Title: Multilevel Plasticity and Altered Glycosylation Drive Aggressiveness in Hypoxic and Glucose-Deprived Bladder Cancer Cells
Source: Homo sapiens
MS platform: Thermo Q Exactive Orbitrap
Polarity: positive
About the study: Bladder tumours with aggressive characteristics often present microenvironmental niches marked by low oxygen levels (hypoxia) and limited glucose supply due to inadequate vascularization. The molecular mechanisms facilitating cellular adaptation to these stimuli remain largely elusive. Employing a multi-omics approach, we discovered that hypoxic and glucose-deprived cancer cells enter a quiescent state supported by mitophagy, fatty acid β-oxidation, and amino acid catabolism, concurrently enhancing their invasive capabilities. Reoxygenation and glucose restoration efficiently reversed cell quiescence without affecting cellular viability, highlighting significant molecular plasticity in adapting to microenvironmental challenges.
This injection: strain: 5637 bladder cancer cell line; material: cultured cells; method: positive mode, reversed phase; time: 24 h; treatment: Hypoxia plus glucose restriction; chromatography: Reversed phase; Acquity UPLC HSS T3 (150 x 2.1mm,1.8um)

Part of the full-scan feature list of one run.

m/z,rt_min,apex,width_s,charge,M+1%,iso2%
178.1590,3.76,1.3e5,16,-,-,-
124.1122,3.76,1.2e5,5,-,-,-
98.5157,3.76,1.1e5,30,-,-,-
205.9716,3.76,9.0e4,20,-,-,-
102.0070,3.76,8.3e4,35,-,-,-
339.1383,3.76,5.6e4,7,-,-,-
177.1484,3.78,2.2e5,9,-,-,-
297.9254,3.78,2.1e5,178,-,-,-
155.0430,3.78,1.4e5,20,-,-,-
285.8937,3.78,1.2e5,231,-,-,-
83.0152,3.78,8.5e4,145,-,-,-
80.0253,3.78,8.1e4,10,-,-,-
141.9528,3.78,7.4e4,12,-,-,-
199.1302,3.81,3.2e5,7,-,-,-
194.9661,3.81,1.9e5,199,-,-,-
101.0966,3.81,1.3e5,6,-,-,-
143.0449,3.81,9.0e4,10,-,-,-
91.0250,3.81,8.8e4,11,-,-,-
163.9907,3.81,7.8e4,14,-,-,-
179.9856,3.81,7.2e4,25,-,-,-
83.0499,3.81,6.2e4,10,-,-,-
164.1070,3.82,1.1e5,128,-,-,-
113.9511,3.82,1.0e5,25,-,-,-
167.1430,3.82,9.7e4,32,-,-,-
296.9713,3.82,8.0e4,10,-,-,-
117.9598,3.82,7.7e4,35,-,-,-
162.0995,3.82,7.6e4,34,-,-,-
230.1750,3.85,2.4e5,5,-,-,-
136.0047,3.85,1.4e5,25,-,-,-
213.1487,3.85,9.1e4,5,-,-,-
166.0225,3.85,8.7e4,12,-,-,-
150.9510,3.85,7.6e4,15,-,-,-
113.9600,3.87,1.5e5,38,-,-,-
281.9530,3.87,1.3e5,183,-,-,-
193.1588,3.87,8.2e4,69,-,-,-
159.1167,3.87,8.0e4,50,-,-,-
225.1098,3.87,5.6e4,14,-,-,-
160.9868,3.89,8.9e4,98,-,-,-
202.2165,3.91,1.3e5,5,-,-,-
144.0367,3.91,1.1e5,184,-,-,-
143.0448,3.91,9.1e4,30,-,-,-
272.9972,3.91,7.6e4,12,-,-,-
169.0458,3.91,6.9e4,30,-,-,-
104.0091,3.91,6.0e4,12,-,-,-
129.9588,3.93,3.0e5,315,-,-,-
155.9871,3.93,1.7e5,251,-,-,-
272.9197,3.93,1.1e5,173,-,-,-
125.9487,3.93,9.2e4,160,-,-,-
200.1646,3.93,9.1e4,5,-,-,-
172.9965,3.93,7.5e4,11,-,-,-
127.9540,3.93,6.1e4,9,-,-,-
140.4882,3.95,9.2e4,60,-,-,-
610.1832,3.95,8.7e4,19,-,-,-
199.1805,3.95,7.7e4,24,-,-,-
331.8955,3.95,7.1e4,29,-,-,-
232.9284,3.95,6.8e4,14,-,-,-
131.0858,3.95,6.7e4,22,-,-,-
124.0759,3.95,6.7e4,12,-,-,-
148.1120,3.95,5.7e4,15,-,-,-
216.1958,3.97,2.0e5,6,-,-,-
204.0002,3.97,1.1e5,17,-,-,-
281.0945,3.97,8.9e4,36,-,-,-
134.0966,3.97,8.2e4,14,-,-,-
113.9700,3.97,8.0e4,27,-,-,-
157.9738,3.97,6.7e4,16,-,-,-
143.0854,3.99,1.2e5,88,-,-,-
183.9855,4.01,1.7e5,245,-,-,-
201.1122,4.01,1.7e5,9,-,-,-
218.1387,4.01,1.6e5,7,-,-,-
136.0382,4.01,1.5e5,21,-,-,-
113.9768,4.01,1.2e5,21,-,-,-
155.0098,4.01,9.7e4,20,-,-,-
163.9906,4.01,8.9e4,6,-,-,-
293.1957,4.01,7.5e4,6,-,-,-
445.1201,4.01,6.8e4,20,-,-,-
141.0910,4.03,2.1e5,391,-,-,-
147.0344,4.03,1.7e5,213,-,-,-
165.0510,4.03,7.4e4,14,-,-,-
175.1118,4.03,6.4e4,20,-,-,-
142.0039,4.03,5.8e4,9,-,-,-
110.0235,4.06,2.1e5,95,-,-,-
182.9918,4.06,1.7e5,184,-,-,-
74.5313,4.06,1.1e5,72,-,-,-
119.0495,4.07,1.5e5,35,-,-,-
298.9251,4.07,9.7e4,145,-,-,-
124.0760,4.07,7.6e4,9,-,-,-
195.1744,4.07,7.4e4,10,-,-,-
99.0445,4.07,7.1e4,5,-,-,-
136.0837,4.07,6.2e4,11,-,-,-
168.0254,4.09,1.3e5,394,-,-,-
83.0862,4.09,8.9e4,11,-,-,-
249.1847,4.09,7.0e4,20,-,-,-
253.0632,4.12,1.8e5,9,-,-,-
204.1020,4.12,1.3e5,361,-,-,-
167.0704,4.12,7.3e4,22,-,-,-
204.1384,4.14,3.0e5,9,-,-,-
135.9805,4.14,2.2e5,22,-,-,-
113.9325,4.14,1.8e5,21,-,-,-
182.9928,4.14,1.7e5,10,-,-,-
154.9401,4.14,1.5e5,21,-,-,-
117.0060,4.14,8.7e4,17,-,-,-
209.1536,4.14,8.4e4,7,-,-,-
125.9816,4.14,8.1e4,50,-,-,-
83.0498,4.14,7.2e4,5,-,-,-
115.9681,4.14,6.3e4,10,-,-,-
255.9385,4.16,2.2e5,236,-,-,-
180.0269,4.16,1.3e5,53,-,-,-
191.9775,4.16,9.7e4,39,-,-,-
134.0395,4.16,7.6e4,15,-,-,-
80.0253,4.16,7.3e4,22,-,-,-
225.0295,4.16,7.1e4,22,-,-,-
217.0470,4.16,6.7e4,29,-,-,-
169.0858,4.16,6.5e4,20,-,-,-
174.0918,4.18,1.8e5,489,-,-,-
136.0052,4.18,1.2e5,14,-,-,-
153.0545,4.18,7.4e4,11,-,-,-
215.1252,4.18,7.2e4,27,-,-,-
246.2217,4.18,6.5e4,5,-,-,-
195.9935,4.20,1.9e5,276,-,-,-
113.9598,4.20,1.6e5,24,-,-,-
154.9835,4.20,1.5e5,141,-,-,-
512.4754,4.20,1.1e5,85,-,-,-
113.9513,4.20,8.8e4,6,-,-,-
110.0165,4.20,7.8e4,16,-,-,-
141.1273,4.20,7.8e4,34,-,-,-
125.9643,4.22,1.9e5,304,-,-,-
98.5156,4.22,1.2e5,29,-,-,-
138.0629,4.22,9.1e4,46,-,-,-
93.0705,4.22,8.4e4,35,-,-,-
179.9856,4.22,8.0e4,44,-,-,-
245.0027,4.22,6.4e4,9,-,-,-
154.9850,4.24,1.2e5,14,-,-,-
156.9839,4.24,9.8e4,106,-,-,-
158.9860,4.24,7.3e4,30,-,-,-
162.0995,4.24,6.9e4,12,-,-,-
99.5128,4.26,8.2e4,37,-,-,-
272.9974,4.26,6.7e4,11,-,-,-
191.1039,4.28,1.2e5,27,-,-,-
84.0120,4.28,1.1e5,361,-,-,-
133.1013,4.30,3.3e5,92,-,-,-
92.5229,4.30,1.5e5,364,-,-,-
113.9681,4.30,1.5e5,62,-,-,-
417.8463,4.30,1.5e5,169,-,-,-
128.5140,4.30,1.1e5,75,-,-,-
143.0454,4.30,9.3e4,42,-,-,-
89.0604,4.30,7.8e4,22,-,-,-
288.9064,4.30,7.8e4,41,-,-,-
102.0619,4.30,7.4e4,22,-,-,-
164.1152,4.30,7.4e4,14,-,-,-
126.9556,4.30,7.0e4,14,-,-,-
178.1226,4.32,2.1e5,506,-,-,-
113.9964,4.32,2.0e5,52,-,-,-
299.9229,4.32,1.4e5,238,-,-,-
269.9210,4.32,1.3e5,272,-,-,-
148.4746,4.32,1.1e5,94,-,-,-
183.0512,4.32,9.1e4,112,-,-,-
190.1227,4.32,9.0e4,106,-,-,-
138.0913,4.32,7.9e4,17,-,-,-
98.5386,4.32,7.4e4,22,-,-,-
189.1104,4.32,7.4e4,25,-,-,-
99.0445,4.32,6.4e4,15,-,-,-
129.1274,4.34,9.2e4,103,-,-,-
156.9943,4.34,8.0e4,41,-,-,-
104.0091,4.34,7.2e4,16,-,-,-
284.9480,4.34,6.8e4,11,-,-,-
379.0836,4.36,8.6e4,70,-,-,-
289.9269,4.36,7.8e4,36,-,-,-
149.0296,4.36,6.4e4,9,-,-,-
206.1176,4.36,6.2e4,11,-,-,-
140.0018,4.39,2.8e5,422,-,-,-
135.9788,4.39,2.6e5,29,-,-,-
339.1367,4.39,1.9e5,6,-,-,-
154.9381,4.39,1.8e5,32,-,-,-
198.1852,4.39,9.6e4,6,-,-,-
108.0009,4.41,1.2e5,81,-,-,-
156.0106,4.41,1.2e5,281,-,-,-
178.9459,4.41,1.0e5,81,-,-,-
157.9739,4.41,7.6e4,11,-,-,-
148.1121,4.41,6.3e4,12,-,-,-
268.0629,4.43,1.5e5,5,-,-,-
197.1537,4.43,1.1e5,91,-,-,-
98.5158,4.43,8.5e4,9,-,-,-
252.0907,4.45,1.0e5,5,-,-,-
110.1049,4.45,7.1e4,6,-,-,-
327.9181,4.47,2.7e5,192,-,-,-
117.9598,4.47,8.6e4,17,-,-,-
117.0060,4.47,8.4e4,12,-,-,-
162.0995,4.47,7.6e4,7,-,-,-
258.0647,4.49,1.5e5,58,-,-,-
318.8863,4.49,1.0e5,197,-,-,-
298.0735,4.49,7.3e4,5,-,-,-
170.1176,4.51,1.8e5,10,-,-,-
223.9884,4.51,1.5e5,343,-,-,-
136.0385,4.51,1.5e5,19,-,-,-
326.9203,4.51,1.3e5,177,-,-,-
113.9769,4.51,1.1e5,19,-,-,-
213.1485,4.51,1.0e5,10,-,-,-
190.1263,4.51,1.0e5,7,-,-,-
113.9512,4.51,9.6e4,11,-,-,-
155.0105,4.51,9.4e4,16,-,-,-
195.1380,4.53,2.2e5,15,-,-,-
155.0428,4.53,1.6e5,24,-,-,-
136.0047,4.53,1.2e5,21,-,-,-
192.1746,4.53,1.1e5,7,-,-,-
137.0001,4.53,9.3e4,129,-,-,-
247.2056,4.53,7.6e4,17,-,-,-
261.8876,4.53,7.5e4,16,-,-,-
127.9539,4.53,7.0e4,6,-,-,-
222.9608,4.53,6.6e4,7,-,-,-
149.0598,4.53,6.5e4,6,-,-,-
124.0760,4.55,7.6e4,17,-,-,-
289.9268,4.57,8.2e4,28,-,-,-
172.9965,4.57,7.7e4,15,-,-,-
321.8989,4.57,5.7e4,7,-,-,-
170.1539,4.59,1.4e5,34,-,-,-
214.1801,4.59,1.1e5,13,-,-,-
83.0394,4.59,1.1e5,161,-,-,-
302.9139,4.59,8.6e4,91,-,-,-
179.1180,4.59,7.5e4,40,-,-,-
134.0966,4.59,7.1e4,25,-,-,-
109.0845,4.59,7.0e4,16,-,-,-
295.9682,4.59,6.3e4,12,-,-,-
140.0213,4.59,5.9e4,9,-,-,-
137.0211,4.61,2.7e5,469,-,-,-
277.1280,4.61,2.5e5,7,-,-,-
299.1100,4.61,1.5e5,7,-,-,-
108.0448,4.61,1.1e5,113,-,-,-
166.0225,4.61,8.5e4,26,-,-,-
206.1175,4.61,7.4e4,27,-,-,-
183.1380,4.61,7.3e4,25,-,-,-
83.0498,4.61,6.8e4,10,-,-,-
131.0857,4.61,6.1e4,6,-,-,-
129.9792,4.63,3.3e5,370,-,-,-
161.0502,4.63,2.2e5,174,-,-,-
98.5157,4.63,1.3e5,93,-,-,-
140.1149,4.63,7.2e4,21,-,-,-
130.4919,4.66,6.5e4,17,-,-,-
447.3467,4.66,5.8e4,12,-,-,-
136.0161,4.68,2.2e5,35,-,-,-
296.9647,4.68,1.6e5,169,-,-,-
335.2212,4.68,1.4e5,6,-,-,-
317.2107,4.68,1.2e5,5,-,-,-
136.0286,4.68,1.2e5,22,-,-,-
190.1225,4.68,1.1e5,51,-,-,-
98.5386,4.68,7.9e4,43,-,-,-
102.0616,4.68,7.8e4,56,-,-,-
80.0253,4.68,7.8e4,11,-,-,-
167.0702,4.68,6.6e4,14,-,-,-
135.9805,4.70,1.9e5,15,-,-,-
113.9963,4.70,1.9e5,94,-,-,-
155.0412,4.70,1.8e5,120,-,-,-
251.1253,4.70,1.6e5,14,-,-,-
370.2584,4.70,1.2e5,5,-,-,-
126.0241,4.70,9.4e4,185,-,-,-
182.9767,4.70,8.3e4,98,-,-,-
110.0257,4.70,7.0e4,9,-,-,-
110.1049,4.70,7.0e4,17,-,-,-
149.0718,4.70,6.6e4,9,-,-,-
136.0649,4.72,2.2e5,12,-,-,-
113.9690,4.72,1.3e5,22,-,-,-
74.5313,4.72,1.0e5,48,-,-,-
233.9666,4.72,1.0e5,104,-,-,-
126.0055,4.72,8.3e4,35,-,-,-
162.0995,4.72,7.2e4,10,-,-,-
215.1252,4.74,8.5e4,17,-,-,-
117.0912,4.74,6.1e4,15,-,-,-
178.9907,4.76,1.9e5,276,-,-,-
154.9811,4.76,1.4e5,10,-,-,-
113.9601,4.78,1.4e5,32,-,-,-
163.4909,4.78,8.9e4,41,-,-,-
146.0386,4.78,8.4e4,30,-,-,-
109.0765,4.78,8.3e4,19,-,-,-
168.1383,4.78,7.3e4,11,-,-,-
113.9698,4.80,3.1e5,11,-,-,-
110.0262,4.80,1.6e5,15,-,-,-
243.9216,4.80,1.5e5,237,-,-,-
102.0395,4.80,1.1e5,19,-,-,-
167.9820,4.80,9.4e4,34,-,-,-
127.0469,4.80,8.3e4,7,-,-,-
103.0323,4.80,7.4e4,6,-,-,-
232.9283,4.80,7.3e4,10,-,-,-
82.0658,4.84,2.0e5,380,-,-,-
132.5366,4.84,1.9e5,232,-,-,-
74.0330,4.84,8.8e4,84,-,-,-
213.9829,4.84,8.5e4,34,-,-,-
160.9868,4.84,8.4e4,25,-,-,-
202.1017,4.84,7.3e4,15,-,-,-
133.0649,4.86,1.4e5,287,-,-,-
109.9896,4.86,1.4e5,257,-,-,-
159.1167,4.86,8.6e4,12,-,-,-
98.4867,4.86,7.2e4,14,-,-,-
104.0091,4.86,6.3e4,9,-,-,-
362.3262,4.88,2.8e5,9,-,-,-
124.0439,4.88,1.8e5,369,-,-,-
237.1847,4.88,7.4e4,11,-,-,-
152.0360,4.90,2.7e5,390,-,-,-
139.0205,4.90,1.2e5,434,-,-,-
261.1096,4.90,1.1e5,5,-,-,-
537.1659,4.90,1.0e5,124,-,-,-
105.0339,4.90,7.5e4,9,-,-,-
185.1148,4.90,6.8e4,11,-,-,-
165.9829,4.92,2.4e5,256,-,-,-
83.5365,4.92,2.3e5,208,-,-,-
154.4858,4.92,1.4e5,203,-,-,-
329.9328,4.92,1.1e5,122,-,-,-
149.1325,4.92,9.9e4,273,-,-,-
117.9598,4.92,6.7e4,6,-,-,-
113.9569,4.94,3.2e5,14,-,-,-
182.9709,4.94,1.6e5,22,-,-,-
102.0285,4.94,1.3e5,72,-,-,-
143.0297,4.94,1.2e5,42,-,-,-
98.5070,4.94,1.2e5,42,-,-,-
111.5412,4.94,9.1e4,11,-,-,-
127.9824,4.94,8.1e4,14,-,-,-
99.0445,4.94,8.0e4,10,-,-,-
181.1587,4.94,7.7e4,22,-,-,-
182.9936,4.94,6.6e4,6,-,-,-
135.9805,4.96,2.0e5,20,-,-,-
113.9324,4.96,1.7e5,38,-,-,-
89.5026,4.96,1.1e5,43,-,-,-
199.1804,4.98,2.3e5,10,-,-,-
267.0788,4.98,1.8e5,7,-,-,-
116.0022,4.98,1.3e5,343,-,-,-
157.0834,4.98,1.1e5,154,-,-,-
167.1430,4.98,1.1e5,53,-,-,-
170.9851,5.01,2.4e5,279,-,-,-
143.0491,5.01,2.2e5,33,-,-,-
182.9992,5.01,1.5e5,47,-,-,-
89.5120,5.01,1.0e5,43,-,-,-
136.0387,5.01,9.8e4,14,-,-,-
83.0152,5.01,9.6e4,27,-,-,-
167.0251,5.01,9.5e4,35,-,-,-
178.9459,5.01,9.3e4,25,-,-,-
141.9684,5.01,9.3e4,33,-,-,-
177.0911,5.01,9.2e4,153,-,-,-
84.0859,5.01,9.1e4,46,-,-,-
81.5255,5.01,8.9e4,33,-,-,-
163.0505,5.01,6.9e4,14,-,-,-
416.8496,5.01,6.1e4,7,-,-,-
155.0020,5.03,2.7e5,47,-,-,-
125.9952,5.03,1.3e5,11,-,-,-
179.9855,5.03,9.0e4,12,-,-,-
140.4882,5.03,8.8e4,25,-,-,-
401.8741,5.03,7.6e4,17,-,-,-
154.9804,5.05,3.1e5,29,-,-,-
200.9957,5.05,2.7e5,231,-,-,-
166.9908,5.05,1.2e5,248,-,-,-
90.0919,5.05,1.0e5,200,-,-,-
166.9547,5.05,7.6e4,17,-,-,-
110.0264,5.07,2.0e5,17,-,-,-
125.9942,5.07,1.5e5,52,-,-,-
174.1409,5.07,7.9e4,14,-,-,-
110.0164,5.07,7.6e4,24,-,-,-
155.0001,5.09,3.0e5,35,-,-,-
136.0162,5.09,2.4e5,70,-,-,-
113.9599,5.09,1.6e5,50,-,-,-
154.9836,5.09,1.6e5,95,-,-,-
153.0109,5.09,1.4e5,227,-,-,-
285.1671,5.09,1.4e5,91,-,-,-
102.0400,5.09,1.3e5,26,-,-,-
98.5178,5.09,1.2e5,26,-,-,-
114.0983,5.09,1.1e5,75,-,-,-
149.0337,5.09,1.0e5,53,-,-,-
163.9907,5.09,9.4e4,21,-,-,-
288.2894,5.09,9.3e4,5,-,-,-
302.9138,5.09,9.0e4,7,-,-,-
114.9612,5.09,8.9e4,52,-,-,-
182.9767,5.09,8.7e4,10,-,-,-
110.0269,5.11,2.0e5,36,-,-,-
150.0913,5.11,1.2e5,625,-,-,-
281.0944,5.11,1.0e5,51,-,-,-
249.9385,5.11,1.0e5,89,-,-,-
141.9489,5.11,9.2e4,36,-,-,-
167.0004,5.11,8.9e4,36,-,-,-
249.1848,5.11,8.9e4,21,-,-,-
124.0871,5.11,8.1e4,17,-,-,-
253.0632,5.11,7.3e4,9,-,-,-
127.0469,5.11,6.7e4,10,-,-,-
148.1120,5.11,6.7e4,9,-,-,-
113.9607,5.13,1.0e5,10,-,-,-
90.5313,5.13,9.0e4,35,-,-,-
150.0472,5.13,7.7e4,10,-,-,-
180.0269,5.13,7.1e4,10,-,-,-
153.9983,5.13,6.9e4,10,-,-,-
245.9478,5.13,6.0e4,11,-,-,-
115.9642,5.15,1.6e5,12,-,-,-
232.9675,5.15,1.3e5,220,-,-,-
256.2634,5.15,1.3e5,7,-,-,-
114.0846,5.15,1.2e5,45,-,-,-
149.0128,5.15,1.1e5,45,-,-,-
84.0770,5.15,8.8e4,38,-,-,-
126.0055,5.15,8.6e4,16,-,-,-
174.1148,5.15,8.5e4,17,-,-,-
170.1539,5.15,8.0e4,11,-,-,-
163.0275,5.15,7.0e4,19,-,-,-
90.0089,5.17,3.3e5,11,-,-,-
105.4925,5.17,1.1e5,312,-,-,-
162.9736,5.17,1.0e5,97,-,-,-
152.0387,5.17,1.0e5,367,-,-,-
117.0913,5.17,8.7e4,15,-,-,-
